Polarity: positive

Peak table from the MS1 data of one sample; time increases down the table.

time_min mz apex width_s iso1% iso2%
10.69 244.946 5.8e3 3 - -
10.69 176.970 4.3e3 10 - -
10.69 203.917 3.9e3 12 - -
10.69 325.868 4.8e3 4 - -
10.69 278.024 4.2e3 10 - -
10.69 132.964 3.8e3 6 - -
10.69 315.883 3.3e3 5 - -
10.69 344.296 2.5e3 3 - -
10.69 349.855 2.5e3 10 - -
10.69 332.843 2.1e3 4 - -
10.70 237.907 6.4e3 5 - -
10.70 338.900 3.8e3 13 - -
10.70 121.965 2.8e3 6 - -
10.70 408.786 2.3e3 4 - -
10.70 290.945 2.3e3 7 - -
10.70 206.947 2.1e3 11 - -
10.70 278.894 7.6e3 4 - -
10.70 248.900 7.5e3 5 - -
10.70 237.910 6.4e3 3 - -
10.70 167.549 5.6e3 10 - -
10.70 289.927 4.3e3 11 - -
10.70 227.945 2.9e3 3 - -
10.70 190.932 2.9e3 8 - -
10.71 272.933 8.4e3 5 - -
10.71 372.871 3.5e3 10 - -
10.71 211.954 3.3e3 9 - -
10.71 243.922 3.1e3 4 - -
10.71 273.955 4.3e3 2 - -
10.71 159.562 2.2e3 3 - -
10.71 396.793 2.0e3 7 - -
10.72 176.554 4.0e3 39 - -
10.72 412.773 2.5e3 5 - -
10.72 433.800 2.2e3 5 - -
10.72 244.946 5.8e3 3 - -
10.72 238.943 3.4e3 5 - -
10.72 226.955 3.3e3 3 - -
10.73 139.017 7.7e3 9 - -
10.73 168.025 5.2e3 4 - -
10.73 195.911 2.9e3 2 - -
10.73 148.976 6.4e3 15 - -
10.74 151.035 6.8e3 52 - -
10.74 218.148 5.2e3 3 - -
10.74 255.010 3.2e3 10 - -
10.74 410.826 2.0e3 4 - -
10.76 226.955 3.2e3 3 - -
10.76 216.086 2.1e3 3 - -
10.78 279.913 3.5e3 4 - -
10.78 340.878 2.7e3 4 - -
10.78 154.460 2.0e3 5 - -
10.78 248.897 6.9e3 3 - -
10.78 363.892 4.4e3 4 - -
10.78 223.987 2.6e3 3 - -
10.78 243.919 2.6e3 8 - -
10.78 184.539 2.1e3 6 - -
10.79 210.939 4.2e3 8 - -
10.79 272.933 4.8e3 3 - -
10.79 322.873 4.2e3 3 - -
10.79 335.898 2.2e3 18 - -
10.79 190.932 2.1e3 9 - -
10.80 302.928 8.3e3 17 - -
10.80 323.877 4.5e3 4 - -
10.80 274.931 2.6e3 4 - -
10.80 211.957 2.1e3 2 - -
10.80 322.870 5.4e3 13 - -
10.80 294.868 4.1e3 17 - -
10.80 280.863 2.0e3 6 - -
10.81 291.927 2.5e3 26 - -
10.81 407.830 2.4e3 5 - -
10.81 141.490 2.0e3 23 - -
10.81 244.946 3.0e3 7 - -
10.82 175.537 4.2e3 5 - -
10.82 370.870 2.5e3 14 - -
10.82 315.881 2.2e3 12 - -
10.82 261.898 6.4e3 6 - -
10.82 363.897 4.3e3 2 - -
10.82 158.482 3.6e3 24 - -
10.82 423.795 2.2e3 4 - -
10.83 372.859 2.3e3 4 - -
10.83 440.811 2.0e3 3 - -
10.83 223.990 2.3e3 1 - -
10.84 341.846 2.0e3 8 - -
10.84 325.915 2.8e3 3 - -
10.85 363.894 3.5e3 5 - -
10.85 279.913 2.9e3 3 - -
10.85 203.914 2.7e3 4 36 -
10.85 439.796 2.2e3 5 - -
10.85 391.852 2.0e3 8 - -
10.86 273.951 3.3e3 3 - -
10.86 261.898 6.0e3 2 - -
10.87 199.975 5.9e3 23 - -
10.87 210.934 4.0e3 22 - -
10.88 136.951 4.4e3 26 - -
10.88 149.479 3.4e3 23 - -
10.88 174.453 2.5e3 3 - -
10.88 248.900 6.5e3 27 - -
10.88 252.971 4.6e3 26 - -
10.88 340.881 2.3e3 4 - -
10.89 195.959 4.7e3 10 - -
10.89 320.831 2.1e3 18 - -
10.89 351.871 2.0e3 8 - -
10.89 175.535 4.9e3 25 - -
10.89 152.997 3.2e3 32 - -
10.89 102.013 3.1e3 17 - -
10.89 339.067 3.0e3 38 - -
10.89 201.930 2.5e3 3 - -
10.89 354.878 2.0e3 6 - -
10.90 263.865 2.1e3 3 - -
10.90 260.922 6.9e3 3 - -
10.90 193.927 4.0e3 6 - -
10.90 272.933 3.6e3 3 - -
10.91 166.470 6.1e3 25 - -
10.91 336.907 3.5e3 18 - -
10.91 165.449 3.0e3 11 - -
10.91 338.845 2.7e3 11 - -
10.91 231.904 4.1e3 3 - -
10.92 423.801 2.7e3 7 - -
10.92 232.927 4.4e3 3 - -
10.92 209.918 3.0e3 15 - -
10.92 170.981 2.0e3 6 - -
10.92 354.872 2.0e3 9 - -
10.93 279.913 3.0e3 2 - -
10.93 174.454 2.7e3 3 - -
10.93 229.142 2.1e3 4 - -
10.93 372.871 2.0e3 7 - -
10.93 261.898 6.3e3 4 - -
10.93 157.464 4.7e3 23 - -
10.93 184.542 2.9e3 25 - -
10.94 195.960 4.5e3 59 - -
10.94 272.929 3.8e3 4 - -
10.94 325.913 2.5e3 3 - -
10.94 243.919 2.2e3 2 - -
10.94 384.820 2.1e3 8 - -
10.95 145.956 7.4e3 13 - -
10.95 246.861 5.2e3 21 - -
10.95 273.951 4.0e3 3 - -
10.95 244.946 2.0e3 3 - -
10.95 155.991 5.0e3 4 - -
10.95 363.894 2.7e3 13 - -
10.95 285.895 2.2e3 2 - -
10.96 215.924 2.8e3 5 - -
10.97 219.896 7.8e3 2 - -
10.97 174.457 2.6e3 11 - -
10.97 201.976 2.6e3 3 - -
10.97 138.993 3.7e3 11 - -
10.98 295.881 4.9e3 22 - -
10.99 165.983 5.5e3 35 - -
10.99 193.928 5.0e3 23 - -
11.00 423.795 2.5e3 10 - -
11.00 285.892 2.4e3 11 - -
11.00 280.863 2.1e3 3 - -
11.00 227.939 2.1e3 4 - -
11.00 365.835 4.6e3 2 - -
11.00 229.139 4.0e3 6 - -
11.00 196.912 3.2e3 1 - -
11.01 307.904 6.7e3 62 - -
11.01 323.877 6.4e3 16 - -
11.01 241.976 4.1e3 3 - -
11.01 304.892 3.7e3 23 - -
11.01 180.990 3.0e3 26 - -
11.01 325.913 2.6e3 3 - -
11.01 298.871 2.2e3 3 - -
11.01 220.169 2.7e3 4 - -
11.01 341.842 2.2e3 10 - -
11.01 203.914 2.1e3 3 - -
11.02 305.900 3.9e3 7 - -
11.02 347.819 3.8e3 15 - -
11.02 165.449 2.2e3 9 - -
11.03 366.804 2.5e3 30 - -
11.03 201.975 2.1e3 20 - -
11.04 260.925 5.1e3 3 - -
11.04 186.957 5.0e3 8 - -
11.04 272.933 3.9e3 3 - -
11.05 246.864 4.6e3 4 - -
11.05 255.010 2.2e3 2 - -
11.05 237.910 2.2e3 5 - -
11.05 72.938 5.6e3 49 - -
11.05 252.968 3.2e3 2 - -
11.06 200.995 5.0e3 13 - -
11.06 239.966 3.1e3 8 - -
11.07 243.919 2.4e3 5 - -
11.08 184.985 4.8e3 56 - -
11.08 294.870 2.9e3 3 - -
11.08 285.892 2.4e3 2 - -
11.08 174.455 2.1e3 12 - -
11.08 98.515 3.2e3 3 - -
11.09 260.922 5.0e3 5 - -
11.09 200.996 4.1e3 24 - -
11.09 275.888 3.4e3 9 - -
11.09 338.845 2.0e3 7 - -
11.10 255.010 2.3e3 3 - -
11.11 294.865 3.1e3 10 - -
11.11 341.841 2.2e3 9 - -
11.11 290.939 2.1e3 4 - -
11.11 219.899 7.6e3 10 - -
11.11 252.971 3.3e3 6 - -
11.11 321.897 2.9e3 28 - -
11.12 210.938 3.0e3 5 - -
11.12 229.139 2.6e3 4 - -
11.13 259.895 8.0e3 3 - -
11.13 165.981 5.2e3 4 - -
